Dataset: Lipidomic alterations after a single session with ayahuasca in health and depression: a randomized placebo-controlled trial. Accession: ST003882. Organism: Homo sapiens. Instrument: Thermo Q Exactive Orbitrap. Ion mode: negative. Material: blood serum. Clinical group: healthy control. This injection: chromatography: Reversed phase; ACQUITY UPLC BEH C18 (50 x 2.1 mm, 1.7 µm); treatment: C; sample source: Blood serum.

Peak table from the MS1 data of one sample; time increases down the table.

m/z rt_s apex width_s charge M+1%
376.944 224 8.7e4 48 - -
169.017 224 8.1e4 22 - -
329.160 224 7.3e4 11 - -
294.942 224 7.3e4 15 - -
314.873 224 7.2e4 6 - -
215.165 224 7.1e4 5 - -
136.936 224 6.8e4 32 - -
157.994 224 6.6e4 19 - -
431.228 224 6.6e4 56 - -
424.856 225 1.3e5 40 - -
293.945 225 8.5e4 50 - -
229.108 225 6.5e4 10 - -
209.934 226 2.3e5 158 - -
364.928 226 1.3e5 53 - -
229.144 226 8.6e4 36 - -
452.873 226 7.7e4 9 - -
256.958 226 7.4e4 94 - -
361.187 226 7.0e4 17 - -
477.986 226 6.9e4 8 - -
418.913 226 7.5e4 23 - -
534.820 226 6.8e4 8 - -
169.936 226 6.7e4 12 - -
249.150 226 6.5e4 19 - -
268.901 227 2.7e5 172 - -
165.041 227 8.8e4 87 - -
168.030 227 8.1e4 78 - -
300.912 227 6.9e4 38 - -
165.019 227 6.4e4 9 - -
201.015 228 9.0e4 7 - -
194.940 228 7.6e4 12 - -
188.972 228 7.0e4 4 - -
361.259 229 3.5e5 6 - -
444.262 229 6.8e4 9 - -
331.176 229 6.7e4 15 - -
259.119 229 6.6e4 8 - -
270.898 229 1.7e5 75 - -
147.970 229 6.6e4 6 - -
550.840 229 6.4e4 19 - -
183.139 230 7.1e4 7 - -
436.858 230 7.1e4 9 - -
283.155 230 6.6e4 6 - -
225.113 230 6.5e4 18 - -
271.119 231 8.5e4 39 - -
367.886 231 8.2e4 55 - -
375.166 231 8.0e4 34 - -
259.155 231 7.0e4 8 - -
290.169 231 6.4e4 7 - -
223.028 232 6.8e4 6 - -
217.089 232 1.4e5 49 - -
129.019 232 8.6e4 103 - -
235.921 232 7.6e4 20 - -
141.011 233 2.4e5 20 - -
130.992 233 2.0e5 72 - -
125.900 234 1.1e5 16 - -
187.134 234 1.0e5 74 - -
494.828 234 9.6e4 15 - -
243.160 234 7.8e4 24 - -
206.980 234 7.5e4 7 - -
172.106 234 7.0e4 37 - -
221.067 234 6.7e4 8 - -
329.160 234 6.4e4 7 - -
351.221 234 3.9e5 7 1 19
337.236 234 3.5e5 6 - -
146.960 234 1.4e5 23 - -
413.221 234 1.3e5 7 - -
415.234 234 9.9e4 16 - -
332.884 234 9.8e4 16 - -
286.951 234 8.9e4 83 - -
153.092 234 6.5e4 7 - -
146.972 235 1.3e5 18 - -
547.863 235 1.3e5 68 - -
142.910 235 8.5e4 23 - -
161.045 235 7.2e4 13 - -
116.080 236 7.2e4 31 - -
225.149 236 6.5e4 18 - -
389.181 236 6.3e4 4 - -
194.940 237 1.0e5 14 - -
131.061 237 7.1e4 26 - -
299.150 237 8.6e4 41 - -
183.005 237 7.7e4 41 - -
285.207 237 6.9e4 12 - -
188.972 238 9.0e4 14 - -
373.897 239 3.4e5 124 - -
444.863 239 1.0e5 54 - -
255.124 239 7.1e4 7 - -
490.873 240 8.6e4 43 - -
406.289 240 8.6e4 15 - -
111.020 240 7.0e4 4 - -
357.192 240 6.8e4 7 - -
217.020 240 6.4e4 6 - -
371.170 240 6.4e4 4 - -
127.076 240 6.2e4 14 - -
216.919 241 1.3e5 7 - -
141.063 241 1.1e5 7 - -
412.950 241 9.2e4 16 - -
396.876 241 6.6e4 15 - -
381.033 242 8.2e4 15 - -
494.898 243 6.6e4 6 - -
433.207 243 6.5e4 11 - -
146.972 243 1.3e5 10 - -
149.061 243 8.4e4 28 - -
301.078 244 6.6e4 15 - -
223.134 244 6.2e4 7 - -
125.900 245 1.1e5 18 - -
145.087 245 7.7e4 3 - -
182.988 245 8.1e4 13 - -
173.045 245 8.1e4 23 - -
330.902 245 7.0e4 12 - -
376.891 246 8.6e4 67 - -
396.146 246 8.1e4 74 - -
136.936 246 6.8e4 10 - -
435.861 247 9.4e4 63 - -
123.056 247 8.0e4 16 - -
568.948 248 7.1e4 6 - -
240.945 248 6.5e4 32 - -
141.012 248 2.5e5 15 - -
318.037 248 1.0e5 104 - -
357.192 248 7.2e4 10 - -
197.020 248 6.4e4 22 - -
146.971 249 1.5e5 12 - -
389.182 249 7.4e4 18 - -
352.857 249 6.8e4 12 - -
216.919 250 1.3e5 14 - -
225.149 250 6.5e4 6 - -
141.056 251 7.7e4 6 - -
229.045 251 7.6e4 67 - -
217.020 251 6.8e4 8 - -
140.973 251 1.1e5 14 - -
141.063 251 1.0e5 3 - -
274.879 251 7.5e4 25 - -
114.936 251 6.5e4 12 - -
137.061 252 6.5e4 5 - -
156.951 253 8.4e4 23 - -
183.005 253 8.4e4 10 - -
334.993 253 7.4e4 56 - -
167.071 254 7.1e4 5 - -
249.150 254 6.9e4 40 - -
206.980 254 6.9e4 7 - -
131.035 254 6.4e4 15 - -
230.028 254 9.1e4 31 - -
235.921 254 7.4e4 6 - -
301.166 254 6.3e4 7 - -
213.113 255 7.2e4 53 - -
548.257 255 6.9e4 7 - -
375.166 255 6.7e4 8 - -
358.951 255 6.7e4 14 - -
379.003 255 6.5e4 7 - -
470.261 256 7.8e4 45 - -
216.986 256 6.6e4 4 - -
231.087 257 7.8e4 21 - -
189.980 257 7.5e4 12 - -
624.236 257 7.1e4 14 - -
431.835 257 6.2e4 7 - -
146.972 258 1.5e5 10 - -
428.915 258 9.4e4 7 - -
357.974 258 9.2e4 15 - -
222.976 258 7.5e4 31 - -
161.045 258 6.7e4 12 - -
255.961 259 1.1e5 67 - -
168.030 259 9.4e4 43 - -
255.124 259 8.4e4 27 - -
253.144 259 7.7e4 66 - -
314.873 259 7.6e4 34 - -
146.918 259 7.5e4 23 - -
378.058 259 6.5e4 6 - -
111.020 259 6.8e4 18 - -
377.236 260 2.9e5 7 - -
363.252 260 2.6e5 6 1 20
175.097 260 9.1e4 23 - -
381.337 260 8.0e4 21 - -
439.238 260 7.0e4 5 - -
116.929 260 6.7e4 19 - -
141.011 261 2.8e5 32 - -
139.007 261 8.2e4 20 - -
227.093 261 6.5e4 3 - -
371.170 262 7.9e4 21 - -
223.028 262 7.7e4 11 - -
149.061 262 6.5e4 20 - -
413.220 262 6.5e4 12 - -
125.900 262 8.4e4 14 - -
379.004 263 6.8e4 6 - -
146.960 264 1.5e5 10 - -
332.884 264 9.1e4 26 - -
301.078 264 6.3e4 7 - -
229.108 265 8.2e4 29 - -
136.863 265 6.6e4 27 - -
211.098 265 6.3e4 6 - -
131.061 265 8.7e4 56 - -
123.056 265 7.0e4 22 - -
216.916 266 1.3e5 19 - -
444.863 266 7.5e4 21 - -
452.072 266 6.6e4 7 - -
163.076 266 6.6e4 12 - -
572.805 267 1.0e5 67 - -
188.972 267 6.5e4 17 - -
329.160 267 9.4e4 31 - -
161.045 267 7.1e4 23 - -
214.189 267 7.0e4 16 - -
357.192 268 7.6e4 25 - -
300.263 268 7.6e4 13 - -
